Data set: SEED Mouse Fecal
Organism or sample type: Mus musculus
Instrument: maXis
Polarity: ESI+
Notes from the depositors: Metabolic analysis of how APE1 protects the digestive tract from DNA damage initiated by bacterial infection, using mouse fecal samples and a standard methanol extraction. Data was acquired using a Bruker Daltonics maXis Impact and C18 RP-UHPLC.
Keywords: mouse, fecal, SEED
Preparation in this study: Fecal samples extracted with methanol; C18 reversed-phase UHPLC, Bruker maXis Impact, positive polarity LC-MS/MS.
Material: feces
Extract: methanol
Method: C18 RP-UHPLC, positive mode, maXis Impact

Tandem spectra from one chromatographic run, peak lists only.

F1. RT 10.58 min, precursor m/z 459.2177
{Mz = 123.0417, int = 100 / Mz = 255.1193, int = 56 / Mz = 197.0771, int = 48 / Mz = 181.0821, int = 46 / Mz = 183.0615, int = 41 / Mz = 137.0563, int = 40 / Mz = 193.0826, int = 37 / Mz = 457.3426, int = 34 / Mz = 237.1083, int = 32 / Mz = 269.1324, int = 28 / Mz = 195.0969, int = 26 / Mz = 253.1027, int = 24 / Mz = 329.1547, int = 24 / Mz = 179.0672, int = 23 / Mz = 209.0769, int = 20 / Mz = 457.2328, int = 19 / Mz = 179.1043, int = 18 / Mz = 403.2787, int = 17 / Mz = 165.0501, int = 16 / Mz = 325.1589, int = 16 / Mz = 256.1195, int = 15 / Mz = 121.0618, int = 14 / Mz = 271.1154, int = 14 / Mz = 253.1380, int = 14 / Mz = 125.0178, int = 14 / Mz = 139.0722, int = 13 / Mz = 138.0629, int = 13 / Mz = 137.0944, int = 13}

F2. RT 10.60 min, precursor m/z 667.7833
{Mz = 667.7829, int = 100 / Mz = 447.2888, int = 4 / Mz = 621.4138, int = 3 / Mz = 467.3042, int = 3 / Mz = 438.2856, int = 2 / Mz = 389.2495, int = 2 / Mz = 505.3289, int = 2 / Mz = 380.2435, int = 2 / Mz = 409.2637, int = 2 / Mz = 496.3264, int = 2 / Mz = 563.3729, int = 2 / Mz = 117.0909, int = 2 / Mz = 525.3477, int = 2 / Mz = 123.0410, int = 1 / Mz = 467.8062, int = 1 / Mz = 313.2001, int = 1 / Mz = 409.7649, int = 1 / Mz = 438.7857, int = 1 / Mz = 175.1313, int = 1 / Mz = 233.1728, int = 1 / Mz = 331.2054, int = 1 / Mz = 554.3668, int = 1 / Mz = 157.1010, int = 1 / Mz = 496.8286, int = 1 / Mz = 237.1090, int = 1 / Mz = 137.0562, int = 1 / Mz = 193.0823, int = 1 / Mz = 371.2398, int = 1}

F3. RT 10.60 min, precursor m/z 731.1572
{Mz = 731.1551, int = 100 / Mz = 123.0415, int = 3 / Mz = 329.1553, int = 3 / Mz = 255.1196, int = 2 / Mz = 447.2865, int = 2 / Mz = 729.6101, int = 2 / Mz = 117.0912, int = 2 / Mz = 197.0771, int = 1 / Mz = 181.0825, int = 1 / Mz = 562.3646, int = 1 / Mz = 446.2820, int = 1 / Mz = 467.3031, int = 1 / Mz = 563.3638, int = 1 / Mz = 475.3051, int = 1 / Mz = 115.0752, int = 1 / Mz = 505.3309, int = 1 / Mz = 727.6149, int = 1 / Mz = 679.4579, int = 1 / Mz = 237.1059, int = 1 / Mz = 463.2860, int = 1 / Mz = 504.3208, int = 1 / Mz = 409.2679, int = 1 / Mz = 211.0944, int = 1 / Mz = 175.1334, int = 1 / Mz = 387.1967, int = 1 / Mz = 389.2479, int = 1 / Mz = 729.3978, int = 1 / Mz = 695.4517, int = 1}

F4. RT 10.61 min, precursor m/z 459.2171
{Mz = 123.0414, int = 100 / Mz = 255.1184, int = 82 / Mz = 137.0566, int = 65 / Mz = 183.0618, int = 63 / Mz = 197.0772, int = 49 / Mz = 181.0820, int = 47 / Mz = 237.1082, int = 36 / Mz = 193.0828, int = 29 / Mz = 457.3452, int = 27 / Mz = 179.1039, int = 26 / Mz = 459.2228, int = 24 / Mz = 124.0431, int = 23 / Mz = 195.0969, int = 23 / Mz = 457.2402, int = 20 / Mz = 209.0795, int = 18 / Mz = 179.0667, int = 18 / Mz = 253.1405, int = 18 / Mz = 269.1318, int = 18 / Mz = 221.1125, int = 17 / Mz = 139.0714, int = 17 / Mz = 267.1193, int = 17 / Mz = 121.0622, int = 17 / Mz = 295.1520, int = 17 / Mz = 329.1527, int = 17 / Mz = 239.0852, int = 17 / Mz = 138.0634, int = 16 / Mz = 403.3180, int = 16 / Mz = 223.0945, int = 16}

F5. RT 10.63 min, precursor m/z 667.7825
{Mz = 667.7827, int = 100 / Mz = 447.2908, int = 3 / Mz = 438.2834, int = 3 / Mz = 389.2481, int = 3 / Mz = 467.3064, int = 3 / Mz = 409.2648, int = 2 / Mz = 563.3688, int = 2 / Mz = 505.3329, int = 2 / Mz = 621.4141, int = 2 / Mz = 117.0910, int = 2 / Mz = 496.3292, int = 2 / Mz = 380.2438, int = 1 / Mz = 438.7852, int = 1 / Mz = 181.0827, int = 1 / Mz = 123.0410, int = 1 / Mz = 525.3474, int = 1 / Mz = 237.1078, int = 1 / Mz = 351.2232, int = 1 / Mz = 175.1322, int = 1 / Mz = 467.8067, int = 1 / Mz = 329.1553, int = 1 / Mz = 496.8275, int = 1 / Mz = 197.0769, int = 1 / Mz = 554.3698, int = 1 / Mz = 186.1211, int = 1 / Mz = 137.0572, int = 1 / Mz = 371.2379, int = 1 / Mz = 448.2927, int = 1}

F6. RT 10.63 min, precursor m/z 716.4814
{Mz = 716.4794, int = 100 / Mz = 123.0412, int = 4 / Mz = 329.1543, int = 3 / Mz = 197.0779, int = 3 / Mz = 137.0556, int = 3 / Mz = 209.0765, int = 3 / Mz = 181.0816, int = 2 / Mz = 237.1076, int = 2 / Mz = 255.1188, int = 2 / Mz = 415.1924, int = 2 / Mz = 195.0973, int = 2 / Mz = 409.2614, int = 2 / Mz = 453.2892, int = 2 / Mz = 713.5991, int = 2 / Mz = 313.1590, int = 2 / Mz = 223.0937, int = 2 / Mz = 397.1826, int = 2 / Mz = 482.3085, int = 2 / Mz = 424.2688, int = 2 / Mz = 369.1884, int = 2 / Mz = 211.0917, int = 2 / Mz = 511.3298, int = 2 / Mz = 399.1982, int = 2 / Mz = 385.1819, int = 2 / Mz = 714.9531, int = 2 / Mz = 563.3660, int = 1 / Mz = 438.2855, int = 1 / Mz = 389.2479, int = 1}

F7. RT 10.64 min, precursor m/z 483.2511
{Mz = 123.0416, int = 100 / Mz = 181.0819, int = 57 / Mz = 237.1091, int = 55 / Mz = 481.2414, int = 42 / Mz = 255.1192, int = 42 / Mz = 251.1241, int = 41 / Mz = 223.0927, int = 39 / Mz = 483.2489, int = 38 / Mz = 179.0672, int = 36 / Mz = 221.1141, int = 35 / Mz = 197.0775, int = 35 / Mz = 193.0824, int = 34 / Mz = 137.0560, int = 32 / Mz = 235.1288, int = 32 / Mz = 121.0616, int = 31 / Mz = 209.0762, int = 31 / Mz = 195.0975, int = 30 / Mz = 293.1364, int = 29 / Mz = 163.0720, int = 27 / Mz = 295.1504, int = 23 / Mz = 183.0623, int = 20 / Mz = 177.0905, int = 20 / Mz = 353.1885, int = 19 / Mz = 238.1114, int = 17 / Mz = 265.1026, int = 17 / Mz = 311.1437, int = 17 / Mz = 335.1792, int = 17 / Mz = 239.0860, int = 17}

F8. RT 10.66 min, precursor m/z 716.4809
{Mz = 716.4805, int = 100 / Mz = 123.0409, int = 3 / Mz = 255.1183, int = 2 / Mz = 137.0561, int = 2 / Mz = 447.2901, int = 2 / Mz = 209.0768, int = 2 / Mz = 329.1559, int = 2 / Mz = 117.0908, int = 2 / Mz = 197.0782, int = 2 / Mz = 403.1903, int = 2 / Mz = 395.2489, int = 2 / Mz = 713.6007, int = 2 / Mz = 424.2703, int = 2 / Mz = 467.3068, int = 2 / Mz = 482.3104, int = 2 / Mz = 453.2915, int = 2 / Mz = 181.0825, int = 1 / Mz = 369.1875, int = 1 / Mz = 399.1949, int = 1 / Mz = 211.0927, int = 1 / Mz = 679.4580, int = 1 / Mz = 387.1959, int = 1 / Mz = 195.0978, int = 1 / Mz = 714.9573, int = 1 / Mz = 540.3544, int = 1 / Mz = 389.2480, int = 1 / Mz = 453.7888, int = 1 / Mz = 175.1329, int = 1}

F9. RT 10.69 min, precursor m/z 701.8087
{Mz = 701.8062, int = 100 / Mz = 123.0411, int = 8 / Mz = 137.0572, int = 5 / Mz = 197.0785, int = 5 / Mz = 329.1551, int = 4 / Mz = 699.6183, int = 4 / Mz = 699.5817, int = 4 / Mz = 237.1084, int = 3 / Mz = 255.1183, int = 3 / Mz = 193.0830, int = 3 / Mz = 181.0824, int = 3 / Mz = 209.0760, int = 3 / Mz = 489.3186, int = 3 / Mz = 179.0683, int = 3 / Mz = 698.6329, int = 3 / Mz = 383.2004, int = 2 / Mz = 341.1596, int = 2 / Mz = 253.1053, int = 2 / Mz = 409.2642, int = 2 / Mz = 699.3374, int = 2 / Mz = 223.0931, int = 2 / Mz = 403.1959, int = 2 / Mz = 431.2846, int = 2 / Mz = 271.1157, int = 2 / Mz = 343.1723, int = 2 / Mz = 211.0931, int = 2 / Mz = 345.1526, int = 2 / Mz = 467.3057, int = 2}

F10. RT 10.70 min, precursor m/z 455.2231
{Mz = 123.0408, int = 100 / Mz = 209.0788, int = 49 / Mz = 181.0825, int = 36 / Mz = 267.1190, int = 34 / Mz = 237.1081, int = 33 / Mz = 121.0630, int = 31 / Mz = 137.0574, int = 25 / Mz = 165.0516, int = 25 / Mz = 179.0680, int = 25 / Mz = 253.1024, int = 24 / Mz = 193.0824, int = 24 / Mz = 453.2422, int = 23 / Mz = 183.0620, int = 22 / Mz = 325.1665, int = 22 / Mz = 455.2223, int = 22 / Mz = 221.1140, int = 20 / Mz = 197.0766, int = 20 / Mz = 255.1185, int = 20 / Mz = 251.1246, int = 19 / Mz = 195.0966, int = 18 / Mz = 265.1052, int = 17 / Mz = 223.0940, int = 16 / Mz = 453.2079, int = 16 / Mz = 295.1497, int = 16 / Mz = 249.1082, int = 15 / Mz = 269.1349, int = 15 / Mz = 165.0869, int = 14 / Mz = 251.0861, int = 14}

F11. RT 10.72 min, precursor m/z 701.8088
{Mz = 701.8077, int = 100 / Mz = 197.0782, int = 3 / Mz = 123.0422, int = 3 / Mz = 329.1578, int = 3 / Mz = 255.1202, int = 3 / Mz = 137.0573, int = 3 / Mz = 181.0838, int = 2 / Mz = 193.0832, int = 2 / Mz = 505.3317, int = 2 / Mz = 447.2935, int = 2 / Mz = 699.6144, int = 2 / Mz = 211.0936, int = 2 / Mz = 438.2860, int = 2 / Mz = 267.1186, int = 2 / Mz = 209.0785, int = 2 / Mz = 389.2513, int = 2 / Mz = 621.4153, int = 2 / Mz = 117.0898, int = 2 / Mz = 698.6070, int = 2 / Mz = 491.3152, int = 2 / Mz = 311.1451, int = 2 / Mz = 431.2827, int = 2 / Mz = 409.2697, int = 2 / Mz = 460.3008, int = 2 / Mz = 387.1984, int = 2 / Mz = 237.1076, int = 2 / Mz = 467.3052, int = 2 / Mz = 380.2437, int = 2}

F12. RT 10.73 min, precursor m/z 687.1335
{Mz = 687.1318, int = 100 / Mz = 329.1570, int = 6 / Mz = 685.4332, int = 4 / Mz = 123.0414, int = 4 / Mz = 438.2888, int = 4 / Mz = 685.5668, int = 3 / Mz = 197.0787, int = 3 / Mz = 409.2631, int = 3 / Mz = 137.0566, int = 3 / Mz = 181.0827, int = 3 / Mz = 447.2946, int = 3 / Mz = 255.1192, int = 3 / Mz = 389.2485, int = 2 / Mz = 209.0793, int = 2 / Mz = 267.1209, int = 2 / Mz = 679.4612, int = 2 / Mz = 496.3252, int = 2 / Mz = 369.1864, int = 2 / Mz = 563.3727, int = 2 / Mz = 175.1333, int = 2 / Mz = 467.3079, int = 2 / Mz = 380.2454, int = 2 / Mz = 313.1947, int = 2 / Mz = 183.0614, int = 2 / Mz = 311.1450, int = 2 / Mz = 381.1851, int = 2 / Mz = 505.3295, int = 2 / Mz = 467.8099, int = 2}

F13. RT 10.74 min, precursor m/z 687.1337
{Mz = 687.1326, int = 100 / Mz = 438.2870, int = 4 / Mz = 685.4312, int = 3 / Mz = 329.1560, int = 3 / Mz = 409.2646, int = 3 / Mz = 685.5701, int = 3 / Mz = 123.0406, int = 3 / Mz = 679.4570, int = 3 / Mz = 209.0774, int = 3 / Mz = 137.0571, int = 3 / Mz = 447.2914, int = 3 / Mz = 621.4180, int = 3 / Mz = 505.3328, int = 3 / Mz = 255.1184, int = 3 / Mz = 389.2495, int = 2 / Mz = 525.3494, int = 2 / Mz = 467.3071, int = 2 / Mz = 197.0778, int = 2 / Mz = 563.3723, int = 2 / Mz = 193.0840, int = 2 / Mz = 195.0997, int = 2 / Mz = 496.3290, int = 2 / Mz = 380.2457, int = 2 / Mz = 117.0924, int = 2 / Mz = 181.0831, int = 2 / Mz = 311.1466, int = 2 / Mz = 237.1088, int = 2 / Mz = 438.7876, int = 1}

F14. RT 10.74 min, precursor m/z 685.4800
{Mz = 123.0415, int = 100 / Mz = 438.2858, int = 93 / Mz = 329.1558, int = 83 / Mz = 409.2661, int = 78 / Mz = 447.2911, int = 77 / Mz = 380.2448, int = 74 / Mz = 505.3319, int = 71 / Mz = 679.4557, int = 67 / Mz = 682.4507, int = 67 / Mz = 467.3081, int = 64 / Mz = 496.3257, int = 58 / Mz = 563.3753, int = 56 / Mz = 621.4190, int = 56 / Mz = 682.1983, int = 55 / Mz = 197.0786, int = 53 / Mz = 389.2521, int = 52 / Mz = 195.0993, int = 46 / Mz = 209.0782, int = 46 / Mz = 237.1083, int = 46 / Mz = 117.0913, int = 43 / Mz = 525.3507, int = 41 / Mz = 181.0831, int = 39 / Mz = 409.7662, int = 39 / Mz = 186.1230, int = 38 / Mz = 137.0582, int = 35 / Mz = 351.2243, int = 35 / Mz = 233.1748, int = 35 / Mz = 438.7863, int = 34}

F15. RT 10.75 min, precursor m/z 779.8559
{Mz = 779.8569, int = 100 / Mz = 137.0573, int = 2 / Mz = 197.0791, int = 2 / Mz = 123.0423, int = 2 / Mz = 177.1122, int = 2 / Mz = 461.2878, int = 2 / Mz = 255.1189, int = 2 / Mz = 403.2461, int = 2 / Mz = 403.1932, int = 2 / Mz = 737.4992, int = 1 / Mz = 193.0829, int = 1 / Mz = 271.1135, int = 1 / Mz = 432.2697, int = 1 / Mz = 195.0994, int = 1 / Mz = 505.3371, int = 1 / Mz = 490.3141, int = 1 / Mz = 777.4016, int = 1 / Mz = 409.2623, int = 1 / Mz = 89.0598, int = 1 / Mz = 211.0951, int = 1 / Mz = 267.1198, int = 1 / Mz = 223.0954, int = 1 / Mz = 237.1102, int = 1 / Mz = 387.2007, int = 1 / Mz = 447.2877, int = 1 / Mz = 329.1574, int = 1 / Mz = 295.1508, int = 1 / Mz = 181.0844, int = 1}

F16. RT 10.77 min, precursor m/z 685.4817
{Mz = 447.2920, int = 100 / Mz = 409.2657, int = 96 / Mz = 467.3082, int = 86 / Mz = 679.4593, int = 84 / Mz = 496.3257, int = 79 / Mz = 505.3317, int = 78 / Mz = 380.2468, int = 75 / Mz = 389.2518, int = 73 / Mz = 438.2877, int = 69 / Mz = 563.3704, int = 67 / Mz = 621.4155, int = 67 / Mz = 123.0416, int = 66 / Mz = 181.0829, int = 64 / Mz = 329.1546, int = 55 / Mz = 117.0909, int = 53 / Mz = 175.1327, int = 52 / Mz = 255.1189, int = 51 / Mz = 525.3497, int = 49 / Mz = 496.8288, int = 49 / Mz = 467.8082, int = 48 / Mz = 351.2224, int = 41 / Mz = 380.7471, int = 40 / Mz = 197.0792, int = 40 / Mz = 438.7867, int = 38 / Mz = 682.1985, int = 37 / Mz = 554.3676, int = 36 / Mz = 186.1234, int = 35 / Mz = 525.8501, int = 35}

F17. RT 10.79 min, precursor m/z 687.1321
{Mz = 687.1318, int = 100 / Mz = 438.2853, int = 3 / Mz = 409.2656, int = 3 / Mz = 679.4569, int = 3 / Mz = 496.3273, int = 3 / Mz = 467.3064, int = 3 / Mz = 447.2915, int = 2 / Mz = 505.3348, int = 2 / Mz = 389.2493, int = 2 / Mz = 380.2432, int = 2 / Mz = 621.4166, int = 2 / Mz = 685.4354, int = 2 / Mz = 117.0910, int = 2 / Mz = 563.3719, int = 2 / Mz = 351.2226, int = 2 / Mz = 329.1576, int = 1 / Mz = 496.8314, int = 1 / Mz = 525.3505, int = 1 / Mz = 123.0421, int = 1 / Mz = 438.7881, int = 1 / Mz = 467.8104, int = 1 / Mz = 175.1326, int = 1 / Mz = 197.0785, int = 1 / Mz = 313.2001, int = 1 / Mz = 371.2393, int = 1 / Mz = 409.7658, int = 1 / Mz = 685.5705, int = 1 / Mz = 255.1199, int = 1}

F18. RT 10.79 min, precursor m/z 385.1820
{Mz = 255.1193, int = 100 / Mz = 123.0420, int = 72 / Mz = 183.0616, int = 70 / Mz = 181.0829, int = 48 / Mz = 197.0787, int = 30 / Mz = 121.0622, int = 21 / Mz = 195.1009, int = 21 / Mz = 385.1775, int = 20 / Mz = 237.1084, int = 19 / Mz = 125.0196, int = 17 / Mz = 137.0575, int = 17 / Mz = 165.0506, int = 17 / Mz = 138.0657, int = 16 / Mz = 223.0950, int = 15 / Mz = 383.1998, int = 14 / Mz = 179.0654, int = 14 / Mz = 177.0876, int = 12 / Mz = 256.1224, int = 12 / Mz = 225.0712, int = 12 / Mz = 235.1292, int = 12 / Mz = 251.1239, int = 11 / Mz = 253.1042, int = 11 / Mz = 209.0798, int = 10 / Mz = 383.1655, int = 10 / Mz = 197.1140, int = 10 / Mz = 95.0467, int = 10 / Mz = 97.0636, int = 9 / Mz = 295.1498, int = 9}

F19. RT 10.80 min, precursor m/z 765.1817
{Mz = 765.1805, int = 100 / Mz = 123.0417, int = 2 / Mz = 181.0836, int = 1 / Mz = 409.2656, int = 1 / Mz = 468.2996, int = 1 / Mz = 467.3063, int = 1 / Mz = 255.1187, int = 1 / Mz = 679.4592, int = 1 / Mz = 115.0744, int = 1 / Mz = 399.1991, int = 1 / Mz = 438.2859, int = 1 / Mz = 175.1317, int = 1 / Mz = 211.0938, int = 1 / Mz = 133.0864, int = 1 / Mz = 410.2552, int = 1 / Mz = 237.1133, int = 1 / Mz = 439.2756, int = 1 / Mz = 449.2678, int = 1 / Mz = 584.3766, int = 1 / Mz = 323.1452, int = 1 / Mz = 763.4005, int = 1 / Mz = 391.2279, int = 1 / Mz = 447.2946, int = 1 / Mz = 99.0806, int = 1 / Mz = 497.3133, int = 1 / Mz = 526.3375, int = 1 / Mz = 197.0764, int = 1 / Mz = 117.0916, int = 1}

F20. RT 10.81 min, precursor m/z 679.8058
{Mz = 467.3063, int = 100 / Mz = 447.2915, int = 95 / Mz = 409.2649, int = 94 / Mz = 380.2446, int = 93 / Mz = 438.2848, int = 91 / Mz = 389.2499, int = 82 / Mz = 496.3282, int = 66 / Mz = 123.0421, int = 64 / Mz = 505.3340, int = 63 / Mz = 117.0913, int = 61 / Mz = 525.3502, int = 55 / Mz = 175.1326, int = 53 / Mz = 438.7877, int = 52 / Mz = 197.0790, int = 44 / Mz = 563.3755, int = 42 / Mz = 621.4171, int = 42 / Mz = 554.3687, int = 41 / Mz = 467.8107, int = 39 / Mz = 329.1574, int = 38 / Mz = 496.8303, int = 38 / Mz = 351.2206, int = 36 / Mz = 209.0778, int = 34 / Mz = 313.1992, int = 34 / Mz = 429.2814, int = 32 / Mz = 186.1233, int = 32 / Mz = 233.1725, int = 31 / Mz = 137.0569, int = 31 / Mz = 223.0940, int = 29}

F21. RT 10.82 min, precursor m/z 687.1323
{Mz = 687.1323, int = 100 / Mz = 409.2661, int = 3 / Mz = 679.4577, int = 3 / Mz = 447.2924, int = 3 / Mz = 467.3060, int = 3 / Mz = 389.2515, int = 2 / Mz = 438.2868, int = 2 / Mz = 505.3327, int = 2 / Mz = 496.3266, int = 2 / Mz = 563.3734, int = 2 / Mz = 621.4151, int = 2 / Mz = 380.2440, int = 2 / Mz = 525.3488, int = 2 / Mz = 496.8284, int = 2 / Mz = 685.4391, int = 1 / Mz = 123.0419, int = 1 / Mz = 117.0911, int = 1 / Mz = 409.7682, int = 1 / Mz = 467.8106, int = 1 / Mz = 438.7852, int = 1 / Mz = 554.3685, int = 1 / Mz = 175.1330, int = 1 / Mz = 525.8511, int = 1 / Mz = 255.1199, int = 1 / Mz = 380.7477, int = 1 / Mz = 329.1559, int = 1 / Mz = 181.0842, int = 1 / Mz = 680.4578, int = 1}

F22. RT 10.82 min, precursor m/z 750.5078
{Mz = 750.5050, int = 100 / Mz = 123.0417, int = 3 / Mz = 197.0777, int = 2 / Mz = 181.0829, int = 2 / Mz = 475.3026, int = 2 / Mz = 446.2825, int = 2 / Mz = 533.3458, int = 2 / Mz = 329.1572, int = 2 / Mz = 255.1204, int = 2 / Mz = 195.0979, int = 2 / Mz = 117.0908, int = 1 / Mz = 211.0930, int = 1 / Mz = 447.2920, int = 1 / Mz = 209.0788, int = 1 / Mz = 385.1827, int = 1 / Mz = 223.0930, int = 1 / Mz = 387.1973, int = 1 / Mz = 403.1911, int = 1 / Mz = 504.3211, int = 1 / Mz = 504.8246, int = 1 / Mz = 496.3247, int = 1 / Mz = 133.0856, int = 1 / Mz = 388.2446, int = 1 / Mz = 467.3083, int = 1 / Mz = 387.2354, int = 1 / Mz = 237.1084, int = 1 / Mz = 443.2235, int = 1 / Mz = 235.1322, int = 1}

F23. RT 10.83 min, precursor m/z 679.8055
{Mz = 409.2653, int = 100 / Mz = 380.2440, int = 68 / Mz = 389.2491, int = 64 / Mz = 467.3057, int = 62 / Mz = 496.3250, int = 61 / Mz = 447.2902, int = 59 / Mz = 438.2831, int = 58 / Mz = 525.3491, int = 49 / Mz = 123.0419, int = 46 / Mz = 563.3755, int = 46 / Mz = 117.0908, int = 43 / Mz = 505.3328, int = 43 / Mz = 175.1328, int = 42 / Mz = 467.8067, int = 39 / Mz = 233.1761, int = 36 / Mz = 438.7838, int = 36 / Mz = 621.4175, int = 34 / Mz = 409.7683, int = 33 / Mz = 197.0789, int = 31 / Mz = 371.2416, int = 30 / Mz = 313.1975, int = 30 / Mz = 211.0924, int = 30 / Mz = 496.8295, int = 28 / Mz = 157.1031, int = 27 / Mz = 525.8497, int = 26 / Mz = 554.3715, int = 24 / Mz = 351.2209, int = 24 / Mz = 209.0777, int = 22}

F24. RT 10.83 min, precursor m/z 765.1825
{Mz = 765.1811, int = 100 / Mz = 123.0420, int = 3 / Mz = 329.1586, int = 3 / Mz = 197.0793, int = 2 / Mz = 255.1187, int = 2 / Mz = 209.0780, int = 2 / Mz = 409.2653, int = 2 / Mz = 447.2909, int = 2 / Mz = 137.0571, int = 2 / Mz = 381.2372, int = 2 / Mz = 410.2570, int = 2 / Mz = 133.0865, int = 2 / Mz = 438.2842, int = 2 / Mz = 117.0902, int = 2 / Mz = 467.3072, int = 1 / Mz = 385.1855, int = 1 / Mz = 89.0606, int = 1 / Mz = 271.1143, int = 1 / Mz = 468.2928, int = 1 / Mz = 497.3157, int = 1 / Mz = 369.1897, int = 1 / Mz = 439.2745, int = 1 / Mz = 387.1978, int = 1 / Mz = 251.1252, int = 1 / Mz = 763.4031, int = 1 / Mz = 737.5036, int = 1 / Mz = 402.2520, int = 1 / Mz = 461.2420, int = 1}

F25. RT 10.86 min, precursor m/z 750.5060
{Mz = 750.5057, int = 100 / Mz = 197.0794, int = 2 / Mz = 255.1209, int = 2 / Mz = 388.2441, int = 2 / Mz = 446.2845, int = 2 / Mz = 475.3044, int = 2 / Mz = 389.2487, int = 2 / Mz = 329.1559, int = 2 / Mz = 387.1999, int = 1 / Mz = 380.2454, int = 1 / Mz = 237.1063, int = 1 / Mz = 165.0991, int = 1 / Mz = 123.0403, int = 1 / Mz = 181.0822, int = 1 / Mz = 137.0569, int = 1 / Mz = 415.1919, int = 1 / Mz = 447.2872, int = 1 / Mz = 385.1815, int = 1 / Mz = 563.3714, int = 1 / Mz = 443.2232, int = 1 / Mz = 117.0917, int = 1 / Mz = 209.0743, int = 1 / Mz = 179.0680, int = 1 / Mz = 621.4139, int = 1 / Mz = 504.8283, int = 1 / Mz = 438.2866, int = 1 / Mz = 409.2620, int = 1 / Mz = 467.3067, int = 1}

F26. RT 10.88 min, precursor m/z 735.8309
{Mz = 735.8309, int = 100 / Mz = 123.0417, int = 3 / Mz = 197.0782, int = 2 / Mz = 687.1296, int = 2 / Mz = 211.0940, int = 2 / Mz = 329.1581, int = 2 / Mz = 482.3083, int = 2 / Mz = 137.0573, int = 2 / Mz = 511.3334, int = 2 / Mz = 453.2916, int = 2 / Mz = 477.2981, int = 1 / Mz = 380.2467, int = 1 / Mz = 255.1177, int = 1 / Mz = 419.2625, int = 1 / Mz = 381.1873, int = 1 / Mz = 679.4588, int = 1 / Mz = 195.0997, int = 1 / Mz = 621.4207, int = 1 / Mz = 341.1571, int = 1 / Mz = 496.3228, int = 1 / Mz = 117.0901, int = 1 / Mz = 409.2653, int = 1 / Mz = 395.2525, int = 1 / Mz = 193.0842, int = 1 / Mz = 209.0801, int = 1 / Mz = 99.0824, int = 1 / Mz = 733.3533, int = 1 / Mz = 460.2989, int = 1}

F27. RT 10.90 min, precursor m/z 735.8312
{Mz = 735.8298, int = 100 / Mz = 123.0419, int = 3 / Mz = 255.1207, int = 2 / Mz = 197.0768, int = 2 / Mz = 329.1547, int = 2 / Mz = 181.0833, int = 2 / Mz = 482.3122, int = 2 / Mz = 395.2491, int = 2 / Mz = 209.0772, int = 1 / Mz = 403.1927, int = 1 / Mz = 598.3937, int = 1 / Mz = 267.1198, int = 1 / Mz = 453.2904, int = 1 / Mz = 424.2778, int = 1 / Mz = 195.0986, int = 1 / Mz = 467.3121, int = 1 / Mz = 709.4655, int = 1 / Mz = 540.3532, int = 1 / Mz = 235.1313, int = 1 / Mz = 511.3281, int = 1 / Mz = 621.4133, int = 1 / Mz = 381.1897, int = 1 / Mz = 99.0806, int = 1 / Mz = 431.2788, int = 1 / Mz = 211.0921, int = 1 / Mz = 175.1331, int = 1 / Mz = 237.1107, int = 1 / Mz = 447.2902, int = 1}

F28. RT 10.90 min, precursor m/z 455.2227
{Mz = 123.0419, int = 100 / Mz = 209.0784, int = 72 / Mz = 197.0791, int = 44 / Mz = 137.0575, int = 42 / Mz = 195.0990, int = 42 / Mz = 181.0827, int = 40 / Mz = 237.1100, int = 40 / Mz = 267.1177, int = 33 / Mz = 121.0619, int = 32 / Mz = 255.1195, int = 32 / Mz = 193.0825, int = 26 / Mz = 455.2268, int = 26 / Mz = 177.0892, int = 25 / Mz = 207.1010, int = 25 / Mz = 239.0901, int = 24 / Mz = 235.1289, int = 23 / Mz = 211.0943, int = 21 / Mz = 225.0748, int = 21 / Mz = 251.0872, int = 20 / Mz = 183.0628, int = 20 / Mz = 223.0913, int = 18 / Mz = 453.2079, int = 17 / Mz = 269.1354, int = 17 / Mz = 251.1252, int = 16 / Mz = 253.1055, int = 16 / Mz = 221.1140, int = 16 / Mz = 125.0202, int = 15 / Mz = 309.1656, int = 15}

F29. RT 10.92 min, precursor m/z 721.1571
{Mz = 721.1546, int = 100 / Mz = 329.1571, int = 4 / Mz = 718.7130, int = 4 / Mz = 123.0417, int = 4 / Mz = 403.1934, int = 3 / Mz = 137.0569, int = 3 / Mz = 197.0771, int = 3 / Mz = 718.4681, int = 3 / Mz = 438.2855, int = 2 / Mz = 496.3261, int = 2 / Mz = 195.0983, int = 2 / Mz = 718.9749, int = 2 / Mz = 211.0935, int = 2 / Mz = 181.0830, int = 2 / Mz = 209.0787, int = 2 / Mz = 719.2151, int = 2 / Mz = 223.0925, int = 2 / Mz = 343.1741, int = 2 / Mz = 489.3209, int = 2 / Mz = 431.2752, int = 2 / Mz = 179.0661, int = 2 / Mz = 255.1242, int = 2 / Mz = 505.3316, int = 2 / Mz = 431.7774, int = 2 / Mz = 295.1497, int = 2 / Mz = 271.1134, int = 2 / Mz = 387.1951, int = 2 / Mz = 341.1504, int = 2}

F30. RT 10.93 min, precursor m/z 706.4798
{Mz = 706.4794, int = 100 / Mz = 329.1548, int = 4 / Mz = 255.1205, int = 4 / Mz = 197.0771, int = 4 / Mz = 123.0414, int = 3 / Mz = 389.2515, int = 3 / Mz = 409.2657, int = 3 / Mz = 137.0582, int = 3 / Mz = 380.2455, int = 3 / Mz = 505.3345, int = 3 / Mz = 438.2900, int = 3 / Mz = 496.3269, int = 3 / Mz = 237.1095, int = 3 / Mz = 209.0772, int = 3 / Mz = 387.1992, int = 2 / Mz = 447.2899, int = 2 / Mz = 181.0830, int = 2 / Mz = 467.3062, int = 2 / Mz = 195.0997, int = 2 / Mz = 621.4149, int = 2 / Mz = 399.1972, int = 2 / Mz = 117.0905, int = 2 / Mz = 311.1468, int = 2 / Mz = 467.8089, int = 2 / Mz = 679.4545, int = 2 / Mz = 385.1800, int = 2 / Mz = 525.3477, int = 2 / Mz = 438.7899, int = 2}
